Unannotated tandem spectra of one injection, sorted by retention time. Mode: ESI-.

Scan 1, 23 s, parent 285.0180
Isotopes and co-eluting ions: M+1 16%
masses <- c(59.0140, 61.9858, 185.0247, 201.0174, 213.0165, 257.0071)
heights <- c(10, 3, 7, 11, 18, 100)

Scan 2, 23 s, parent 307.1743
masses <- c(79.9577, 80.9661, 96.9591, 209.0987, 227.1072, 257.0117)
heights <- c(25, 7, 67, 4, 100, 5)

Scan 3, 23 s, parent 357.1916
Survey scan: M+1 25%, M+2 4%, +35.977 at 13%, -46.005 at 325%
masses <- c(59.0140, 61.9858, 79.9615, 96.9591, 126.9021, 162.9998, 171.0320, 190.9999, 199.0061, 227.1114, 275.0410, 276.9671, 277.1425, 285.0494, 295.1667, 297.1668, 307.1526, 321.0216)
heights <- c(33, 11, 11, 33, 22, 22, 22, 22, 33, 100, 22, 33, 33, 22, 22, 22, 44, 22)

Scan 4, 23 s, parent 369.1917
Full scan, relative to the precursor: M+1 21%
masses <- c(59.0150, 61.9913, 79.9577, 83.0468, 96.9591, 143.1039, 149.0259, 199.0081, 259.0275, 283.0173, 289.0876, 293.1710, 309.1780, 311.1604, 325.0376, 327.0193, 333.2315, 357.1628)
heights <- c(20, 40, 40, 20, 80, 20, 20, 60, 80, 60, 80, 80, 40, 80, 60, 40, 40, 100)

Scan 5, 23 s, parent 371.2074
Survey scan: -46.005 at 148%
masses <- c(41.9981, 59.0161, 61.9880, 79.9564, 96.9619, 187.0373, 199.0061, 213.0206, 215.0065, 265.1450, 266.1482, 289.1211, 290.9232, 291.0286, 291.2348, 309.1681, 325.0325, 369.1735)
heights <- c(33, 16, 65, 49, 49, 33, 65, 33, 33, 33, 33, 33, 33, 33, 33, 49, 33, 100)

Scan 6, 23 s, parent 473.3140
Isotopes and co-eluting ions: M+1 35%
masses <- c(96.9591, 293.1855, 339.3054, 343.2906, 355.3114, 371.1824, 373.3109, 383.2927, 393.1860, 401.3170, 411.2707, 429.2989, 471.8056)
heights <- c(24, 16, 41, 16, 41, 91, 100, 33, 16, 33, 16, 24, 24)

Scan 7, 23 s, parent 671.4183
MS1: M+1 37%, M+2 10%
masses <- c(528.9313, 669.2984)
heights <- c(100, 60)

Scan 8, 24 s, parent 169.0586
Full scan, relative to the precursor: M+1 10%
masses <- c(73.0317, 80.0249, 95.0500, 97.0664)
heights <- c(4, 6, 28, 100)

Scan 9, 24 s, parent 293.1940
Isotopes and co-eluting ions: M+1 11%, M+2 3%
masses <- c(96.9605)
heights <- c(100)

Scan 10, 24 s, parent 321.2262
masses <- c(79.9552, 93.0351, 96.9577, 119.0503, 121.0287, 135.0470, 147.0442, 241.0837, 293.1758)
heights <- c(10, 4, 44, 18, 37, 11, 4, 60, 100)

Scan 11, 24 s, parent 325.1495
masses <- c(59.0129, 79.9602, 83.0135, 85.0281, 112.0151, 126.9068, 141.0185, 183.0135, 245.0580, 265.1038, 321.0392)
heights <- c(47, 7, 9, 7, 12, 7, 9, 100, 9, 32, 7)

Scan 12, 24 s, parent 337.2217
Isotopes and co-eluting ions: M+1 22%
masses <- c(59.0150, 79.9564, 96.9591, 98.9592, 122.9752, 183.0135, 197.0286, 210.8377, 241.2146, 242.0862, 255.2282, 257.1311, 265.0489, 265.1518, 325.1845)
heights <- c(10, 10, 78, 4, 4, 6, 4, 4, 6, 4, 10, 6, 29, 4, 100)

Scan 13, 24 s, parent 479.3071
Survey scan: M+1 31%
masses <- c(79.9577, 96.9577, 126.9036, 210.9928, 213.0124, 229.0066, 237.0898, 242.0250, 255.9944, 257.0094, 265.1404, 269.0056, 270.0160, 296.0003, 296.9997, 311.1703, 386.0323, 403.0305)
heights <- c(9, 100, 17, 17, 9, 9, 9, 17, 17, 17, 26, 34, 17, 43, 17, 17, 34, 26)

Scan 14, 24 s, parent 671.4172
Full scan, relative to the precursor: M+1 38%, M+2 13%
masses <- c(241.0139, 293.1710, 339.1941, 381.8990, 382.9021, 396.9149, 411.9065, 483.2168, 484.9514, 511.9087, 528.9119, 529.1220, 529.2933, 573.4158, 591.8546, 627.2438, 669.3057, 669.4293)
heights <- c(33, 33, 33, 33, 33, 33, 33, 29, 29, 33, 100, 33, 33, 33, 33, 33, 33, 33)

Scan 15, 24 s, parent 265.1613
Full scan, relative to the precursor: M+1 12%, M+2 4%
masses <- c(79.9558, 96.9612)
heights <- c(3, 100)

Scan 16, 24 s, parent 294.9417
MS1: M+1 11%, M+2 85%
masses <- c(78.9206, 79.9602, 80.9194, 96.9605, 98.9522, 126.9021, 199.1667, 214.9694, 215.1096, 265.1518)
heights <- c(39, 5, 5, 37, 24, 5, 3, 100, 5, 25)

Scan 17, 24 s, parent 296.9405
masses <- c(59.0150, 78.9156, 79.9564, 80.9156, 96.9632, 119.0181, 126.9021, 145.0403, 183.0154, 184.0225, 214.9756, 216.9727, 253.2183, 295.1812)
heights <- c(4, 4, 7, 30, 4, 4, 7, 4, 29, 4, 9, 100, 4, 4)

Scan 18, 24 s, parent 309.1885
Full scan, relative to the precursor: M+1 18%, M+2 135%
masses <- c(79.9590, 96.9605, 98.9578, 122.9736, 161.0964, 177.0216, 190.9979, 297.1620)
heights <- c(6, 100, 4, 3, 3, 3, 3, 6)

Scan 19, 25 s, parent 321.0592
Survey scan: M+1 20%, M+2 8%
masses <- c(61.9891, 79.9564, 80.9661, 85.0268, 93.0405, 96.9591, 119.0503, 121.0303, 135.0421, 147.0477, 157.0483, 165.0678, 176.9842, 225.1609, 233.0092, 241.0837, 256.9959, 309.1780)
heights <- c(3, 35, 10, 3, 3, 57, 16, 65, 13, 3, 6, 3, 3, 6, 6, 100, 6, 67)

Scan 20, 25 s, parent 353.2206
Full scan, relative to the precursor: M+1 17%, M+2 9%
masses <- c(96.9605, 126.9021, 183.0097, 197.0246)
heights <- c(100, 68, 66, 9)

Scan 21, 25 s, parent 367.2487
masses <- c(96.9577, 183.0116, 287.0697, 353.2059)
heights <- c(7, 6, 6, 100)

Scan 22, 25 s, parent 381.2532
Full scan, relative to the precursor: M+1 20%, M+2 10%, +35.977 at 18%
masses <- c(79.9552, 96.9577, 126.9036, 367.2320)
heights <- c(3, 10, 100, 4)

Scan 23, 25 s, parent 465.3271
masses <- c(80.9661, 96.9605, 112.9870, 124.0012, 126.9036, 229.0108, 241.0008, 256.0034, 257.0139, 258.0175, 269.0102, 295.9930, 315.0545, 339.1941, 340.2068, 341.1951, 386.0213, 403.0079)
heights <- c(12, 50, 12, 12, 37, 25, 37, 25, 25, 25, 50, 100, 25, 37, 37, 37, 62, 37)

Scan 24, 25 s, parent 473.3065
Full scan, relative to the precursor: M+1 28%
masses <- c(89.0250, 96.9605, 126.9100, 133.0069, 240.9986, 325.1921, 331.0136, 333.1648, 339.1993, 340.1991, 353.2218, 367.2939, 373.2973, 381.2402, 383.3009, 389.1753, 411.3134, 465.2990)
heights <- c(12, 25, 12, 12, 37, 25, 12, 12, 50, 12, 12, 12, 25, 12, 12, 12, 25, 100)

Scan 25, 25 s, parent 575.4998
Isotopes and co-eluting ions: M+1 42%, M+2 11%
masses <- c(79.9590, 80.8789, 96.9563, 126.9036, 211.8878, 240.9986, 241.2233, 294.8892, 325.1389, 339.2071, 340.2068, 390.2073, 473.2811, 490.0897, 495.3302, 513.2291, 531.2155, 573.6177)
heights <- c(5, 5, 6, 13, 6, 13, 6, 6, 6, 13, 13, 6, 100, 6, 6, 6, 6, 6)

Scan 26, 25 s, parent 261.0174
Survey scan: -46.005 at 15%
masses <- c(80.9668, 93.0331, 96.9584, 101.0354, 117.0387, 121.0326, 125.0983, 129.0347, 131.0137, 137.0229, 145.0310, 161.0260, 163.0008, 165.0182, 189.0212, 191.0010, 193.0125, 217.0173)
heights <- c(9, 9, 14, 9, 14, 9, 9, 23, 9, 14, 14, 52, 14, 31, 41, 18, 26, 100)

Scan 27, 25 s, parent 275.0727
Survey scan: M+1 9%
masses <- c(79.9564, 96.9591)
heights <- c(5, 100)

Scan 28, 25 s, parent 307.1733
masses <- c(79.9590, 96.9591, 227.1135, 275.0596)
heights <- c(6, 100, 4, 12)

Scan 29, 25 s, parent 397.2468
masses <- c(79.9590, 96.9605, 307.1625, 312.1726, 339.2045)
heights <- c(7, 70, 14, 5, 100)

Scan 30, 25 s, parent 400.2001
masses <- c(96.9605, 170.0080, 183.0116, 184.0206, 197.0306, 198.0398, 211.0439, 225.0618, 226.0685, 239.0739, 241.0553, 253.0976, 311.1654, 325.1465, 337.1861, 339.1993, 340.2094, 397.2229)
heights <- c(11, 11, 73, 26, 15, 14, 14, 14, 11, 27, 11, 11, 22, 24, 30, 14, 23, 100)

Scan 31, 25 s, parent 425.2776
masses <- c(59.0140, 61.9902, 80.9699, 96.9591, 98.9564, 99.9331, 126.9021, 183.0192, 275.0643, 297.1523, 311.1307, 325.1820, 339.1993, 340.1991, 341.1977, 345.0738, 361.1469, 381.3170)
heights <- c(5, 10, 5, 19, 5, 5, 14, 10, 10, 14, 10, 31, 10, 100, 38, 14, 14, 10)

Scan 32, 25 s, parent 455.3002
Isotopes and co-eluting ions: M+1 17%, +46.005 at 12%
masses <- c(96.9591, 126.9052, 240.9964, 255.2372, 311.1679, 325.1845, 326.1837, 327.1769, 339.2045, 340.2017, 341.1977, 355.3008, 367.2939, 383.2954, 397.2257, 411.2964, 425.2582, 427.2892)
heights <- c(15, 6, 9, 6, 25, 15, 6, 12, 6, 12, 9, 100, 27, 12, 6, 12, 21, 15)

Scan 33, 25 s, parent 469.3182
masses <- c(96.9605, 241.0029, 325.1794, 341.2029, 369.3167, 381.3143, 397.3098, 425.3104, 441.2993)
heights <- c(6, 4, 29, 7, 100, 27, 4, 11, 13)

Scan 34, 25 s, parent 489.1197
masses <- c(96.9632, 126.9068, 241.0029, 241.9922, 242.9901, 283.1096, 285.0447, 325.1845, 339.1941, 341.0264, 369.3247, 380.9714, 381.3116, 417.3003, 425.3017, 441.3081, 469.2877, 489.1165)
heights <- c(15, 100, 31, 4, 8, 8, 4, 39, 62, 8, 59, 8, 27, 8, 11, 8, 42, 61)

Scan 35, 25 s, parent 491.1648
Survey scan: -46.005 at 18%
masses <- c(96.9619, 112.9900, 126.9068, 240.2596, 241.0073, 242.9989, 249.0317, 313.1641, 325.1921, 339.2071, 341.2081, 373.3000, 401.0243, 411.0997, 429.2989, 447.3094, 489.0947, 489.2843)
heights <- c(68, 13, 64, 13, 100, 13, 13, 13, 26, 13, 26, 13, 13, 26, 26, 26, 26, 26)

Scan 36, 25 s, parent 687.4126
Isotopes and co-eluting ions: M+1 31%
masses <- c(79.9602, 85.0268, 96.9619, 98.9620, 119.9489, 126.8989, 168.9871, 192.0345, 233.0007, 241.0073, 260.9558, 311.1679, 325.1794, 339.1993, 341.1873, 353.1769, 491.1294, 491.3131)
heights <- c(3, 3, 4, 3, 3, 3, 3, 3, 3, 8, 4, 8, 97, 100, 4, 8, 16, 8)

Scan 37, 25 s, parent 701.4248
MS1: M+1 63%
masses <- c(325.1794, 339.1993, 353.1874, 687.3679)
heights <- c(9, 100, 4, 28)

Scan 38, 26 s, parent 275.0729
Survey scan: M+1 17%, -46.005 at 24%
masses <- c(79.9564, 96.9605)
heights <- c(3, 100)

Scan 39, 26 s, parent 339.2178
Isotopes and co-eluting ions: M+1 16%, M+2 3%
masses <- c(183.0116, 184.0187, 197.0266)
heights <- c(100, 14, 6)

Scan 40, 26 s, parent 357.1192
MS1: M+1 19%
masses <- c(183.0116, 339.1967)
heights <- c(4, 100)

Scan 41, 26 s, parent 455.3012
masses <- c(92.9321, 96.9591, 241.0008, 242.9879, 297.1401, 311.1679, 325.1845, 326.1863, 327.1794, 339.2071, 355.2981, 367.2993, 375.0914, 382.9048, 383.2982, 395.2396, 397.1585, 427.2834)
heights <- c(6, 12, 47, 6, 6, 100, 12, 6, 18, 6, 54, 28, 6, 12, 6, 6, 6, 9)

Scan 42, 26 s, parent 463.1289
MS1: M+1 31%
masses <- c(79.9590, 80.9636, 96.9563, 99.9992, 115.0020, 122.9752, 126.9100, 138.9701, 222.9837, 240.9964, 263.1055, 311.1703, 325.1718, 326.1837, 339.1993, 355.3087, 367.2912, 455.2714)
heights <- c(8, 8, 80, 4, 4, 4, 8, 4, 8, 100, 8, 16, 12, 8, 12, 16, 8, 8)

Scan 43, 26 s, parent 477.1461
masses <- c(61.9891, 79.9564, 80.9598, 96.9591, 98.9564, 126.9036, 197.0976, 221.0510, 240.9986, 241.9944, 243.0142, 264.9894, 277.1238, 311.1703, 313.1194, 325.1744, 339.2019, 463.1008)
heights <- c(4, 7, 4, 35, 7, 7, 4, 4, 100, 4, 7, 4, 4, 11, 4, 4, 7, 29)

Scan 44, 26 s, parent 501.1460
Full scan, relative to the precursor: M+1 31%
masses <- c(61.9880, 79.9577, 96.9591, 98.9480, 122.9705, 126.9052, 167.0090, 240.2574, 241.0029, 242.0053, 242.9945, 259.0388, 301.1286, 311.1679, 325.1769, 339.2045, 417.2055, 477.1073)
heights <- c(4, 4, 30, 4, 4, 7, 4, 4, 100, 7, 7, 7, 7, 11, 7, 7, 7, 11)

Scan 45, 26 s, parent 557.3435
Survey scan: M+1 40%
masses <- c(79.9590, 96.9577, 241.0029, 241.9966, 242.9879, 311.1580, 315.0421, 325.1769, 326.1660, 333.1033, 339.2097, 421.3059, 443.0960, 476.9937, 477.0950, 495.1739, 501.1112, 501.2717)
heights <- c(13, 19, 100, 6, 6, 6, 6, 6, 6, 6, 13, 6, 6, 6, 6, 13, 32, 13)

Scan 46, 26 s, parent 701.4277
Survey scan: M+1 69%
masses <- c(99.0123, 141.0119, 150.9691, 240.9964, 253.9725, 255.2372, 257.0094, 257.2325, 263.1921, 297.1571, 311.1555, 315.0944, 320.0882, 325.1820, 339.2045, 353.1822, 557.0882, 557.3138)
heights <- c(7, 7, 7, 8, 7, 7, 7, 7, 7, 7, 8, 7, 7, 25, 100, 25, 17, 68)

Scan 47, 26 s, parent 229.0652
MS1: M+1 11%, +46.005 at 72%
masses <- c(79.9571, 96.9598)
heights <- c(4, 100)

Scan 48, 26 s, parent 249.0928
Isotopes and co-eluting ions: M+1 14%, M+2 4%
masses <- c(80.9649)
heights <- c(100)

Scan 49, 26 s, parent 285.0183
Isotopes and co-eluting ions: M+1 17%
masses <- c(59.0129, 61.9891, 80.9636, 173.0208, 201.0194, 213.0226, 219.1350, 229.0087, 257.0071)
heights <- c(20, 4, 8, 5, 13, 19, 5, 4, 100)

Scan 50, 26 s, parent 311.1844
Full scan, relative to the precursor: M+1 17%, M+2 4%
masses <- c(183.0116, 184.0206, 197.0286, 297.1523)
heights <- c(100, 25, 7, 15)

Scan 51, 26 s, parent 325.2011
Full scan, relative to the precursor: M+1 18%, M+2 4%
masses <- c(183.0116, 184.0206, 311.1679)
heights <- c(100, 37, 70)

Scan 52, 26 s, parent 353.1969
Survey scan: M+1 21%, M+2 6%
masses <- c(183.0116, 325.1820)
heights <- c(19, 100)

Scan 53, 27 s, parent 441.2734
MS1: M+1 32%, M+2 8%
masses <- c(241.0073, 297.1523, 353.1822)
heights <- c(5, 4, 100)

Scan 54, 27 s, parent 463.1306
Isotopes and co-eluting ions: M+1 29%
masses <- c(59.0161, 79.9615, 80.9611, 89.0250, 96.9591, 98.9536, 115.0050, 118.9475, 119.9782, 126.9005, 159.0322, 241.0051, 309.2027, 311.1803, 325.1997, 339.1993, 441.1221, 441.2579)
heights <- c(4, 4, 4, 4, 78, 4, 4, 4, 7, 7, 4, 100, 7, 7, 7, 7, 11, 40)

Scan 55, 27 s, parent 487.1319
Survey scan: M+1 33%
masses <- c(96.9605, 241.0051, 242.9967, 407.1572, 463.0978)
heights <- c(31, 100, 4, 4, 8)

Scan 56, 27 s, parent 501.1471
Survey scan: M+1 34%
masses <- c(79.9590, 96.9605, 98.9522, 163.0393, 168.9780, 240.9986, 243.0054, 259.0795, 339.1993, 421.1386, 487.1046)
heights <- c(5, 29, 3, 3, 3, 100, 3, 5, 5, 3, 11)

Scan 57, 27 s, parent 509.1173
masses <- c(96.9591, 241.0029, 267.0798, 309.0841, 339.1113, 429.1358, 501.1112)
heights <- c(49, 100, 4, 4, 6, 5, 26)

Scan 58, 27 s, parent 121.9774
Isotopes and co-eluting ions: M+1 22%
masses <- c(81.9548)
heights <- c(100)

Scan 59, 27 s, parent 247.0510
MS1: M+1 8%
masses <- c(79.9564, 80.9649, 81.9516, 96.9605, 107.0618, 121.0272, 123.0563, 149.0722, 165.0155, 167.0835, 203.0148)
heights <- c(41, 25, 13, 40, 36, 5, 100, 92, 3, 94, 27)

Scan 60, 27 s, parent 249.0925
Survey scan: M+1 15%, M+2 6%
masses <- c(79.9552, 80.9649)
heights <- c(5, 100)

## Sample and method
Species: Haliotis discus hannai
Mass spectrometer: ABI Sciex 5600 TripleTOF
Treatment: 31 °C acute heat for 3 hours
Acclimation: 30 °C for 62 days
Material: hepatopancreas
Method: negative ion mode, HILIC
Run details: heat exposure: group H exposure to 31°C for 3hours; chromatography: HILIC; Acquity UPLC BEH Amide (100 x 2.1mm, 1.7µm)
Project: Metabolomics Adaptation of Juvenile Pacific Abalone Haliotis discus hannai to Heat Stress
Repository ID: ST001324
